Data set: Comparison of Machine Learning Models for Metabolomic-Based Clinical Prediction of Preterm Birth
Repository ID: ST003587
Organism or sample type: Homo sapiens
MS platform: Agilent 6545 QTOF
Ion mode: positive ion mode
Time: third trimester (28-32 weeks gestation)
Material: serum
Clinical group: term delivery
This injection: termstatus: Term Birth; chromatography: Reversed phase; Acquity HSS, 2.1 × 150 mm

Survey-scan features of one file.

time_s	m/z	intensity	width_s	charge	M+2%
227	343.030	2.7e3	3	-	-
227	155.106	2.0e3	3	-	-
227	211.143	7.6e2	3	-	-
228	193.084	5.0e3	7	-	-
228	144.101	3.1e3	4	-	-
228	138.054	8.5e2	4	-	-
228	171.112	4.8e3	4	1	-
228	239.088	3.2e3	7	1	-
228	617.313	1.4e3	7	1	-
229	197.078	6.1e3	7	-	-
229	545.292	5.4e3	7	1	-
229	125.107	2.0e3	4	-	-
229	293.098	1.9e3	6	1	-
229	448.240	1.3e3	11	1	-
229	431.232	1.1e3	11	-	-
229	388.182	7.5e2	5	-	-
229	165.091	4.0e3	3	-	-
229	177.051	1.2e3	9	-	-
229	556.308	1.1e3	7	-	-
229	111.028	1.0e3	4	-	-
229	387.176	9.6e2	2	-	-
229	344.157	8.9e2	3	-	-
229	188.139	8.9e2	3	-	-
229	156.102	8.0e2	4	-	-
229	271.114	4.7e3	9	-	-
229	483.256	2.5e3	18	-	-
229	174.054	8.6e2	4	-	-
230	102.091	3.0e3	3	-	-
230	178.083	2.4e3	4	-	-
230	589.318	1.8e3	20	-	-
230	210.081	1.1e3	4	-	-
230	501.266	8.5e2	20	-	-
230	197.128	2.9e3	3	1	-
230	113.025	1.2e3	5	-	-
230	189.018	9.9e2	3	-	-
230	160.169	2.6e3	4	-	-
230	295.128	1.7e3	3	1	-
230	248.128	8.2e2	4	-	-
231	139.075	1.1e3	8	-	-
231	231.060	9.4e2	5	-	-
231	430.230	5.9e3	12	-	-
231	245.135	3.5e3	3	-	-
231	361.172	9.4e2	3	-	-
231	306.191	8.9e2	3	-	-
231	146.059	2.0e3	4	-	-
231	291.131	1.1e3	5	-	-
231	490.250	1.1e3	4	-	-
231	337.116	1.1e3	3	-	-
231	243.083	4.3e3	6	1	-
231	118.065	1.1e3	3	-	-
232	144.081	1.2e3	5	-	-
232	529.290	1.1e3	13	-	-
232	294.132	9.4e2	5	-	-
232	215.089	4.4e3	3	1	-
232	389.177	7.9e2	6	-	-
232	185.115	3.2e3	3	1	-
232	505.300	1.4e3	11	-	-
233	285.129	3.4e3	7	1	-
233	524.282	8.2e2	3	-	-
233	307.128	4.6e3	7	1	-
233	193.046	2.8e3	5	1	-
233	257.135	2.2e3	5	1	-
233	195.063	1.7e3	7	-	-
233	138.091	1.4e3	3	-	-
233	153.052	1.0e3	5	-	-
233	234.042	7.7e2	4	-	-
234	253.155	4.1e3	4	1	-
234	196.095	2.9e3	4	-	-
234	171.065	1.2e3	5	-	-
234	250.083	8.5e2	6	-	-
234	191.044	8.1e2	2	-	-
234	256.024	1.9e3	4	-	-
234	233.126	5.1e3	3	-	-
234	194.080	1.1e3	4	-	-
235	330.177	2.2e3	3	1	-
235	166.122	9.5e2	4	-	-
235	199.057	5.6e3	3	1	-
235	359.166	3.5e3	7	1	-
235	179.127	2.8e3	3	-	-
235	240.158	1.1e3	4	-	-
235	243.119	5.6e3	9	1	-
235	144.102	4.8e3	4	1	-
235	125.107	2.2e3	3	-	-
235	208.094	1.9e3	4	-	-
235	147.041	1.6e3	3	-	-
235	88.039	1.5e3	4	-	-
236	374.203	5.2e3	3	1	-
236	122.096	3.8e3	8	-	-
236	125.059	3.9e3	3	-	-
236	283.114	2.5e3	19	-	-
236	125.541	8.8e2	7	-	-
236	191.029	2.2e3	3	-	-
236	213.073	1.6e3	4	-	-
236	445.230	9.9e2	5	-	-
237	185.012	7.5e2	4	-	-
237	344.226	4.6e3	3	1	-
237	239.125	3.7e3	3	-	-
237	404.214	2.6e3	9	1	-
237	194.117	2.2e3	4	-	-
237	256.118	1.7e3	8	-	-
237	327.200	1.7e3	3	-	-
237	255.170	1.5e3	3	-	-
237	247.078	9.3e2	3	-	-
237	176.068	3.1e3	4	-	-
237	105.033	1.4e3	3	-	-
237	124.075	1.1e3	4	-	-
237	303.132	1.0e3	3	-	-
238	192.063	2.5e3	3	-	-
238	211.057	2.2e3	5	-	-
238	101.020	1.6e3	3	-	-
238	423.217	1.5e3	4	1	-
238	206.012	7.5e2	3	-	-
238	263.073	2.2e3	3	-	-
238	163.039	1.8e3	4	-	-
238	170.081	8.0e2	5	-	-
238	515.282	3.3e3	8	1	-
239	165.091	1.2e3	8	-	-
239	183.062	5.6e3	4	1	-
239	218.138	2.0e3	4	-	-
239	284.111	1.0e3	6	-	-
239	360.193	1.0e3	4	-	-
240	144.081	4.9e3	4	1	-
240	654.345	1.0e3	6	1	-
240	764.429	1.0e3	5	-	-
240	207.065	8.5e2	5	-	-
240	175.034	4.5e3	9	-	-
240	158.048	4.0e3	3	2	-
240	189.013	2.0e3	3	-	-
240	204.159	1.5e3	6	-	-
240	269.136	1.2e3	5	-	-
240	176.033	1.1e3	3	-	-
240	222.110	7.6e2	8	-	-
240	279.039	7.5e2	2	-	-
240	137.534	3.0e3	3	-	-
240	151.073	2.0e3	4	-	-
240	297.129	1.4e3	13	-	-
240	335.157	1.2e3	3	-	-
240	192.099	9.5e2	15	-	-
240	138.066	7.4e2	3	-	-
241	656.361	5.1e3	14	1	7
241	154.049	2.4e3	3	-	-
241	559.308	1.6e3	15	-	-
241	305.149	1.2e3	4	-	-
241	265.104	8.6e2	10	-	-
241	363.161	5.5e3	3	1	-
241	179.067	3.7e3	3	-	-
241	226.105	1.8e3	5	-	-
241	198.110	1.1e3	7	-	-
241	263.052	8.1e2	3	-	-
241	290.158	7.9e2	9	-	-
241	386.203	1.7e3	15	-	-
241	728.382	1.4e3	4	1	-
241	307.161	1.1e3	4	-	-
242	700.387	1.8e3	20	-	-
242	158.117	1.1e3	7	-	-
242	423.217	7.7e2	4	-	-
242	307.106	8.3e2	7	-	-
242	131.054	7.8e2	5	-	-
242	317.155	1.4e3	4	1	-
242	303.139	1.0e3	8	-	-
242	241.068	8.8e2	6	-	-
242	128.070	8.4e2	4	-	-
243	667.376	9.7e2	9	-	-
243	196.058	3.5e3	3	1	-
243	189.050	2.4e3	3	-	-
243	174.113	1.1e3	3	-	-
243	265.152	7.8e2	4	-	-
243	101.950	1.2e3	148	-	-
243	183.033	8.0e2	3	-	-
244	524.282	1.5e3	8	1	-
244	616.368	8.6e2	12	-	-
244	281.134	7.6e2	10	-	-
245	185.078	5.0e3	4	1	-
245	100.075	2.6e3	8	-	-
245	165.048	2.5e3	4	1	-
245	293.185	1.8e3	3	1	-
245	97.065	8.5e2	8	-	-
245	366.237	3.6e3	3	-	-
245	211.057	2.6e3	4	-	-
245	433.203	1.2e3	4	-	-
245	257.063	1.1e3	4	-	-
246	209.078	6.1e3	4	1	-
246	206.153	1.0e3	3	-	-
246	275.079	1.5e3	5	-	-
246	115.041	1.3e3	4	-	-
246	197.114	1.1e3	5	-	-
246	168.072	1.7e3	7	-	-
246	441.245	1.7e3	6	-	-
246	314.216	8.0e2	4	-	-
247	541.298	4.6e3	18	1	-
247	594.324	1.8e3	16	1	-
247	467.244	1.5e3	6	1	-
247	138.054	1.5e3	3	-	-
247	160.036	1.2e3	4	-	-
247	640.359	1.4e3	11	-	-
247	211.143	1.1e3	5	-	-
247	255.083	1.5e3	7	-	-
247	205.044	8.0e2	4	-	-
248	61.007	9.8e2	48	-	-
248	264.125	7.9e2	5	-	-
